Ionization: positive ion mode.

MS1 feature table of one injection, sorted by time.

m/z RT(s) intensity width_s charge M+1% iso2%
111.984 544 1.9e1 4 - - -
468.231 544 9.1e0 4 - - -
484.098 544 8.9e0 4 - - -
245.997 544 7.1e0 7 - - -
288.293 544 2.1e1 7 - - -
433.251 544 1.9e1 4 - - -
159.961 544 1.8e1 5 - - -
147.067 544 1.6e1 9 - - -
158.001 544 1.3e1 6 - - -
106.075 545 1.7e1 8 - - -
295.088 545 6.1e0 6 - - -
124.954 545 5.1e0 7 - - -
281.107 545 3.3e1 7 - - -
143.959 545 1.5e1 4 - - -
119.046 545 8.1e0 4 - - -
355.112 545 5.8e0 5 - - -
489.111 546 2.9e1 9 - - -
165.985 546 1.3e1 4 - - -
140.997 546 1.3e1 3 - - -
143.964 546 2.1e1 5 - - -
102.092 546 1.2e1 3 - - -
144.988 546 9.1e0 4 - - -
139.988 547 2.3e1 7 - - -
487.114 547 3.4e1 5 - - -
366.041 547 2.2e1 5 - - -
586.038 547 7.1e0 4 - - -
131.976 547 6.1e0 5 - - -
241.887 548 2.9e1 6 - - -
111.523 548 2.2e1 9 - - -
115.969 548 2.1e1 4 - - -
171.999 548 1.7e1 4 - - -
127.036 548 6.6e0 9 - - -
101.510 548 6.1e0 5 - - -
111.520 549 1.5e1 5 - - -
467.235 549 3.4e1 6 - - -
111.988 549 2.2e1 4 - - -
115.965 550 2.4e1 17 - - -
491.107 550 1.0e1 3 - - -
795.319 550 9.4e0 3 - - -
419.233 550 3.7e1 7 - - -
488.266 550 2.5e1 4 - - -
171.995 550 1.7e1 5 - - -
102.096 551 1.1e1 3 - - -
113.015 551 1.0e1 3 - - -
275.892 551 5.1e0 4 - - -
267.124 552 4.3e1 4 - - -
489.259 552 1.0e1 4 - - -
221.059 552 8.1e0 4 - - -
586.029 552 7.7e0 6 - - -
241.888 553 2.8e1 9 - - -
184.990 553 2.1e1 5 - - -
147.066 553 9.1e0 3 - - -
176.977 553 9.1e0 4 - - -
390.183 553 5.1e0 3 - - -
143.964 553 2.3e1 8 - - -
467.228 554 2.6e1 6 - - -
193.095 554 5.1e0 6 - - -
487.106 554 2.3e1 5 - - -
106.076 554 1.0e1 3 - - -
404.206 555 5.0e1 4 - - -
111.519 555 1.9e1 2 - - -
169.984 556 2.6e1 8 - - -
139.987 556 2.6e1 3 - - -
370.176 556 6.1e0 7 - - -
154.995 557 2.6e1 4 - - -
100.011 557 8.1e0 3 - - -
111.523 557 1.9e1 6 - - -
112.962 557 1.7e1 8 - - -
303.886 557 1.3e1 4 - - -
288.293 558 2.1e1 10 - - -
159.965 558 1.8e1 3 - - -
113.016 558 1.3e1 6 - - -
110.525 558 7.1e0 4 - - -
165.989 558 1.0e1 3 - - -
144.980 558 5.1e0 4 - - -
130.006 559 1.1e1 5 - - -
243.892 559 1.0e1 2 - - -
102.031 560 6.1e0 5 - - -
110.019 561 3.3e1 30 - - -
112.519 561 1.4e1 15 - - -
145.929 561 1.1e1 4 - - -
243.885 561 9.1e0 3 - - -
139.990 562 3.3e1 12 - - -
154.990 562 2.7e1 5 - - -
115.969 562 2.0e1 8 - - -
112.966 563 1.7e1 5 - - -
185.987 563 7.1e0 5 - - -
101.074 563 7.1e0 12 - - -
242.896 563 5.1e0 6 - - -
171.994 564 1.5e1 5 - - -
100.512 564 2.3e1 4 - - -
100.011 564 1.0e1 9 - - -
144.985 565 7.1e0 5 - - -
138.981 566 9.1e0 4 - - -
187.968 566 7.1e0 5 - - -
149.955 566 6.1e0 3 - - -
303.893 566 1.6e1 11 - - -
167.978 566 4.6e0 5 - - -
111.520 567 2.1e1 8 - - -
245.859 567 6.1e0 5 - - -
